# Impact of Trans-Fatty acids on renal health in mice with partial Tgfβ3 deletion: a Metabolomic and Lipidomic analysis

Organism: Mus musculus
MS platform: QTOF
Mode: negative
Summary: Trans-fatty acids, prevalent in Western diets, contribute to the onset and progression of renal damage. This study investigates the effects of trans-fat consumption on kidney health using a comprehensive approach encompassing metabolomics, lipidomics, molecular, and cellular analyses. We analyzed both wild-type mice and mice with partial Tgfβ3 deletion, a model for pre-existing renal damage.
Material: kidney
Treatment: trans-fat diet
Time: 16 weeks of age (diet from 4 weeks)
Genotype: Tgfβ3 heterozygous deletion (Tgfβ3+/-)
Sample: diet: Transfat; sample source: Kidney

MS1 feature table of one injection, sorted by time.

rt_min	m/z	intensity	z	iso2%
26.46	144.923	8.8e2	-	-
26.48	780.822	9.1e2	-	-
26.48	150.961	8.9e2	-	-
26.49	254.931	9.8e2	-	-
26.49	796.795	9.2e2	-	-
26.51	188.948	1.3e3	-	-
26.51	510.980	9.9e2	-	-
26.51	492.897	9.7e2	-	-
26.51	260.915	8.5e2	-	-
26.51	539.896	8.4e2	-	-
26.53	264.999	9.8e2	-	-
26.53	263.870	9.7e2	-	-
26.53	906.948	8.3e2	-	-
26.54	104.957	1.1e3	-	-
26.54	199.899	9.1e2	-	-
26.56	1024.939	9.4e2	-	-
26.56	213.915	9.3e2	-	-
26.56	246.936	8.6e2	-	-
26.56	120.991	8.4e2	-	-
26.58	304.983	9.9e2	-	-
26.58	119.946	8.8e2	-	-
26.58	118.943	8.5e2	-	-
26.58	489.827	8.3e2	-	-
26.59	94.919	1.2e3	-	-
26.59	385.980	1.1e3	-	-
26.59	165.979	1.0e3	-	-
26.59	236.929	1.0e3	-	-
26.59	303.883	1.0e3	-	-
26.59	103.950	8.4e2	-	-
26.61	254.934	1.4e3	-	-
26.61	152.900	1.1e3	-	-
26.61	225.898	9.2e2	-	-
26.61	902.951	9.2e2	-	-
26.63	191.001	9.5e2	-	-
26.63	228.965	8.5e2	-	-
26.64	96.939	9.1e2	-	-
26.64	1050.938	9.0e2	-	-
26.66	303.912	1.0e3	-	-
26.66	147.011	9.7e2	-	-
26.66	643.850	8.5e2	-	-
26.66	852.954	8.4e2	-	-
26.68	688.950	3.0e3	-	-
26.68	430.928	8.5e2	-	-
26.69	160.985	3.0e3	-	-
26.69	588.957	2.1e3	-	-
26.69	954.961	1.3e3	-	-
26.69	263.868	1.2e3	-	-
26.71	233.941	1.1e3	-	-
26.71	157.931	9.9e2	-	-
26.71	297.901	8.3e2	-	-
26.71	902.951	8.3e2	-	-
26.73	116.986	1.9e3	-	-
26.73	114.949	1.2e3	-	-
26.73	207.919	9.9e2	-	-
26.73	246.936	9.9e2	-	-
26.73	576.974	8.7e2	-	-
26.74	178.992	1.0e3	-	-
26.76	426.969	1.9e3	-	-
26.76	180.906	1.9e3	-	-
26.76	235.999	1.5e3	-	-
26.76	270.979	8.7e2	-	-
26.78	203.942	1.5e3	-	-
26.78	375.844	1.2e3	-	-
26.78	95.953	1.1e3	-	-
26.78	996.946	1.1e3	-	-
26.78	174.997	1.1e3	-	-
26.78	340.204	1.1e3	-	-
26.78	610.973	9.6e2	-	-
26.79	248.899	8.9e2	-	-
26.79	856.951	8.6e2	-	-
26.81	576.862	1.4e3	-	-
26.81	104.957	1.1e3	-	-
26.81	626.970	9.3e2	-	-
26.81	1024.948	8.8e2	-	-
26.81	660.968	8.8e2	-	-
26.81	248.937	8.6e2	-	-
26.81	892.945	8.5e2	-	-
26.84	204.956	1.3e3	-	-
26.84	143.937	1.1e3	-	-
26.84	163.978	9.6e2	-	-
26.86	582.880	2.1e3	-	-
26.86	165.041	1.2e3	-	-
26.86	174.908	1.1e3	-	-
26.86	946.949	1.1e3	-	-
26.86	305.918	9.1e2	-	-
26.86	92.903	8.7e2	-	-
26.86	199.899	8.6e2	-	-
26.86	170.912	8.5e2	-	-
26.86	213.015	8.3e2	-	-
26.88	129.867	1.4e3	-	-
26.88	424.983	1.0e3	-	-
26.88	828.952	8.8e2	-	-
26.89	93.910	2.7e3	-	-
26.89	61.989	1.8e3	-	-
26.89	443.831	1.5e3	-	-
26.89	254.929	1.0e3	-	-
26.89	327.185	1.0e3	-	-
26.89	728.959	9.9e2	-	-
26.89	507.874	8.3e2	-	-
26.91	462.972	1.0e3	-	-
26.91	710.963	8.9e2	-	-
26.93	1040.940	1.2e3	-	-
26.93	397.228	8.8e2	-	-
26.93	297.901	8.6e2	-	-
26.94	278.911	9.9e2	-	-
26.96	134.988	9.7e2	-	-
26.98	219.951	1.2e3	-	-
26.98	411.880	9.2e2	-	-
26.98	706.960	8.7e2	-	-
26.98	139.006	8.5e2	-	-
26.99	424.911	9.9e2	-	-
27.01	203.943	1.1e3	-	-
27.01	228.964	1.0e3	-	-
27.03	1024.933	9.9e2	-	-
27.03	191.001	9.5e2	-	-
27.04	420.841	2.8e3	-	-
27.04	217.952	1.1e3	-	-
27.04	123.005	1.0e3	-	-
27.04	1140.933	8.4e2	-	-
27.06	93.035	1.1e3	-	-
27.06	225.898	1.0e3	-	-
27.08	151.895	1.1e3	-	-
27.08	1051.942	9.2e2	-	-
27.08	367.906	8.3e2	-	-
27.09	104.996	1.1e3	-	-
27.11	262.911	1.1e3	-	-
27.11	303.914	9.6e2	-	-
27.11	384.864	9.2e2	-	-
27.13	176.951	3.0e3	-	-
27.13	896.954	1.2e3	-	-
27.13	263.870	1.1e3	-	-
27.13	105.014	9.8e2	-	-
27.13	89.025	9.2e2	-	-
27.13	227.967	8.9e2	-	-
27.13	1024.937	8.4e2	-	-
27.14	254.933	1.5e3	-	-
27.16	1138.921	8.3e2	-	-
27.18	538.961	1.7e3	-	-
27.18	530.866	1.2e3	-	-
27.18	264.999	1.0e3	-	-
27.19	371.901	1.0e3	-	-
27.19	104.957	1.0e3	-	-
27.19	158.939	8.7e2	-	-
27.23	143.937	1.3e3	-	-
27.23	219.966	1.3e3	-	-
27.23	174.997	1.1e3	-	-
27.24	203.940	1.1e3	-	-
27.24	272.959	8.9e2	-	-
27.24	148.918	8.5e2	-	-
27.26	160.989	3.0e3	-	-
27.26	166.924	1.4e3	-	-
27.26	92.902	1.0e3	-	-
27.26	366.906	9.3e2	-	-
27.29	160.977	2.6e3	-	-
27.31	165.979	9.9e2	-	-
27.31	796.795	8.6e2	-	-
27.31	643.849	8.3e2	-	-
27.33	322.890	1.3e3	-	-
27.34	180.913	1.6e3	-	-
27.34	173.909	1.0e3	-	-
27.34	174.908	9.4e2	-	-
27.34	188.933	9.4e2	-	-
27.34	294.887	8.7e2	-	-
27.36	180.906	2.0e3	-	-
27.38	117.936	8.5e2	-	-
27.38	191.001	8.3e2	-	-
27.39	318.979	1.2e3	-	-
27.39	178.992	9.5e2	-	-
27.43	892.945	9.5e2	-	-
27.43	246.936	8.8e2	-	-
27.44	180.900	2.0e3	-	-
27.46	233.946	9.2e2	-	-
27.46	610.974	8.5e2	-	-
27.48	182.898	1.2e3	-	-
27.48	842.948	1.0e3	-	-
27.48	374.954	1.0e3	-	-
27.48	305.918	9.8e2	-	-
27.48	265.969	9.0e2	-	-
27.49	638.953	2.4e3	-	-
27.49	459.001	8.8e2	-	-
27.51	213.915	9.7e2	-	-
27.52	626.969	9.4e2	-	-
27.54	188.945	1.3e3	-	-
27.54	130.888	1.1e3	-	-
27.56	676.967	1.1e3	-	-
27.57	374.987	9.3e2	-	-
27.57	294.888	8.8e2	-	-
27.59	268.983	1.6e3	-	-
27.59	250.145	1.0e3	-	-
27.59	163.978	1.0e3	-	-
27.61	289.937	1.5e3	-	-
27.61	1024.945	9.0e2	-	-
27.61	144.923	8.9e2	-	-
27.61	510.980	8.3e2	-	-
27.64	180.914	1.5e3	-	-
27.64	158.938	9.4e2	-	-
27.64	157.931	9.1e2	-	-
27.66	802.811	9.2e2	-	-
27.66	1051.942	8.9e2	-	-
27.66	134.988	8.7e2	-	-
27.67	160.976	2.8e3	-	-
27.67	188.948	1.4e3	-	-
27.67	147.011	1.1e3	-	-
27.67	272.960	1.0e3	-	-
27.67	174.908	1.0e3	-	-
27.69	86.954	1.4e3	-	-
27.69	492.897	9.0e2	-	-
27.71	129.976	2.4e3	-	-
27.71	95.952	9.1e2	-	-
27.71	507.876	8.9e2	-	-
27.72	104.957	1.0e3	-	-
27.72	165.041	1.0e3	-	-
27.72	191.931	9.4e2	-	-
27.74	304.984	8.5e2	-	-
27.76	203.941	1.3e3	-	-
27.76	178.993	9.9e2	-	-
27.76	473.284	9.6e2	-	-
27.77	374.956	1.3e3	-	-
27.77	151.895	1.2e3	-	-
27.77	228.964	9.6e2	-	-
27.79	103.950	8.7e2	-	-
27.81	89.025	9.0e2	-	-
27.82	160.989	2.9e3	-	-
27.82	324.886	1.4e3	-	-
27.84	522.967	1.2e3	-	-
27.84	248.898	9.1e2	-	-
27.84	1024.939	8.8e2	-	-
27.84	93.035	8.8e2	-	-
27.86	646.970	8.8e2	-	-
27.87	371.901	1.1e3	-	-
27.87	786.839	9.7e2	-	-
27.87	473.289	8.4e2	-	-
27.89	654.979	1.0e3	-	-
27.91	104.996	1.0e3	-	-
27.91	151.895	1.0e3	-	-
27.91	213.016	8.8e2	-	-
27.94	163.978	8.9e2	-	-
27.96	248.906	9.2e2	-	-
27.96	366.905	8.6e2	-	-
27.97	165.979	1.1e3	-	-
27.99	207.921	8.3e2	-	-
28.01	290.935	1.0e3	-	-
28.02	180.900	2.0e3	-	-
28.02	95.953	1.1e3	-	-
28.02	178.977	1.1e3	-	-
28.02	174.997	1.0e3	-	-
28.02	321.900	1.0e3	-	-
28.02	255.009	8.7e2	-	-
28.06	265.971	1.1e3	-	-
28.06	680.058	8.5e2	-	-
28.06	233.940	8.3e2	-	-
28.07	160.976	2.5e3	-	-
28.07	254.934	2.0e3	-	-
28.07	308.909	1.3e3	-	-
28.07	131.969	1.1e3	-	-
28.07	163.978	9.2e2	-	-
28.07	421.841	8.5e2	-	-
28.09	172.868	1.1e3	-	-
28.09	165.041	8.9e2	-	-
28.09	158.938	8.8e2	-	-
28.11	294.989	1.8e3	-	-
28.11	178.991	9.2e2	-	-
28.11	424.913	8.3e2	-	-
28.12	492.897	9.0e2	-	-
28.16	178.977	9.5e2	-	-
28.16	104.996	9.1e2	-	-
28.16	356.923	8.8e2	-	-
28.16	372.974	8.4e2	-	-
28.17	806.972	8.6e2	-	-
28.19	734.825	1.1e3	-	-
28.19	119.946	9.2e2	-	-
28.19	256.895	8.6e2	-	-
28.21	93.035	1.0e3	-	-
28.24	297.901	8.9e2	-	-
28.26	152.899	1.2e3	-	-
28.26	246.936	9.0e2	-	-
28.26	134.987	8.7e2	-	-
28.27	264.999	9.5e2	-	-
28.27	310.961	8.5e2	-	-
28.27	856.951	8.4e2	-	-
28.29	1024.940	1.0e3	-	-
28.29	228.964	9.7e2	-	-
28.31	473.284	8.9e2	-	-
28.32	322.890	1.4e3	-	-
28.32	291.885	1.1e3	-	-
28.32	521.991	8.7e2	-	-
28.34	204.956	1.3e3	-	-
28.34	303.913	1.2e3	-	-
28.36	406.862	1.5e3	-	-
28.36	178.950	1.5e3	-	-
28.37	110.980	3.0e3	-	-
28.41	143.937	1.2e3	-	-
28.41	459.000	8.9e2	-	-
28.42	488.965	1.4e3	-	-
28.42	596.006	8.8e2	-	-
28.42	640.966	8.5e2	-	-
28.46	724.870	9.6e2	-	-
28.46	178.978	9.4e2	-	-
28.46	246.936	9.0e2	-	-
28.47	174.997	1.4e3	-	-
28.47	93.035	1.0e3	-	-
28.47	117.936	8.5e2	-	-
28.51	204.956	1.3e3	-	-
28.51	207.921	9.5e2	-	-
28.51	728.957	8.8e2	-	-
28.51	424.981	8.4e2	-	-
28.52	250.145	1.0e3	-	-
28.52	118.943	9.7e2	-	-
28.57	233.946	1.0e3	-	-
28.57	236.928	9.6e2	-	-
28.57	981.938	9.0e2	-	-
28.57	178.992	8.8e2	-	-
28.59	219.966	1.1e3	-	-
28.59	92.903	8.5e2	-	-
28.61	266.151	8.7e2	-	-
28.64	146.961	2.4e3	-	-
28.64	165.041	9.2e2	-	-
28.64	610.973	8.8e2	-	-
28.64	756.956	8.4e2	-	-
28.66	856.952	8.7e2	-	-
28.67	510.980	9.0e2	-	-
28.67	397.226	8.7e2	-	-
28.71	90.905	1.9e3	-	-
28.71	89.025	1.0e3	-	-
28.71	462.971	9.1e2	-	-
28.71	902.951	8.5e2	-	-
28.71	174.908	8.3e2	-	-
28.72	99.945	1.8e3	-	-
28.72	137.900	1.2e3	-	-
28.72	103.950	9.1e2	-	-
28.74	160.986	2.9e3	-	-
28.74	290.936	1.1e3	-	-
28.74	158.939	8.6e2	-	-
28.74	473.285	8.5e2	-	-
28.76	170.871	1.2e3	-	-
28.76	303.913	9.2e2	-	-
28.76	522.967	9.0e2	-	-
28.76	236.928	8.3e2	-	-
28.77	306.916	1.3e3	-	-
28.77	217.952	9.3e2	-	-
28.79	294.953	2.5e3	-	-
28.79	203.942	1.3e3	-	-
28.79	628.964	1.1e3	-	-
28.81	128.878	2.3e3	-	-
28.81	272.960	1.2e3	-	-
28.81	254.986	1.1e3	-	-
28.81	147.010	9.2e2	-	-
28.81	372.974	9.2e2	-	-
28.82	780.821	8.3e2	-	-
28.84	188.947	1.5e3	-	-
28.84	95.953	1.1e3	-	-
28.84	424.911	8.7e2	-	-
28.84	246.936	8.5e2	-	-
28.86	180.913	1.6e3	-	-
28.86	165.041	8.8e2	-	-
28.86	1024.947	8.7e2	-	-
28.87	227.967	9.7e2	-	-
28.87	123.878	8.7e2	-	-
28.89	263.868	1.1e3	-	-
28.89	270.980	9.1e2	-	-
28.89	104.958	8.5e2	-	-
28.89	256.935	8.3e2	-	-
28.91	521.991	8.6e2	-	-
28.91	462.973	8.4e2	-	-
28.92	211.918	1.7e3	-	-
28.92	278.913	9.3e2	-	-
28.92	678.961	9.2e2	-	-
28.92	96.939	9.1e2	-	-
28.94	143.938	1.2e3	-	-
28.96	136.863	1.8e3	-	-
28.97	131.969	1.1e3	-	-
29.01	219.951	9.9e2	-	-
29.01	255.009	8.8e2	-	-
29.01	163.978	8.8e2	-	-
29.02	950.945	1.7e3	-	-
29.04	94.919	1.5e3	-	-
29.04	151.895	1.0e3	-	-
29.04	297.901	9.0e2	-	-
29.04	228.964	9.0e2	-	-
29.04	260.914	8.8e2	-	-
29.04	676.967	8.7e2	-	-
29.04	756.958	8.4e2	-	-
29.06	204.956	1.1e3	-	-
29.06	148.917	8.9e2	-	-
29.06	140.994	8.4e2	-	-
29.07	1090.937	1.1e3	-	-
29.07	262.912	1.0e3	-	-
29.07	130.888	9.8e2	-	-
29.07	624.968	8.5e2	-	-
29.07	248.899	8.4e2	-	-
29.07	150.961	8.4e2	-	-
29.09	152.900	1.1e3	-	-
29.09	131.996	1.1e3	-	-
29.09	266.151	9.5e2	-	-
29.11	488.830	1.2e3	-	-
29.11	786.840	1.0e3	-	-
29.12	188.932	8.6e2	-	-
29.14	257.920	1.4e3	-	-
29.14	134.988	1.1e3	-	-
29.14	165.938	9.3e2	-	-
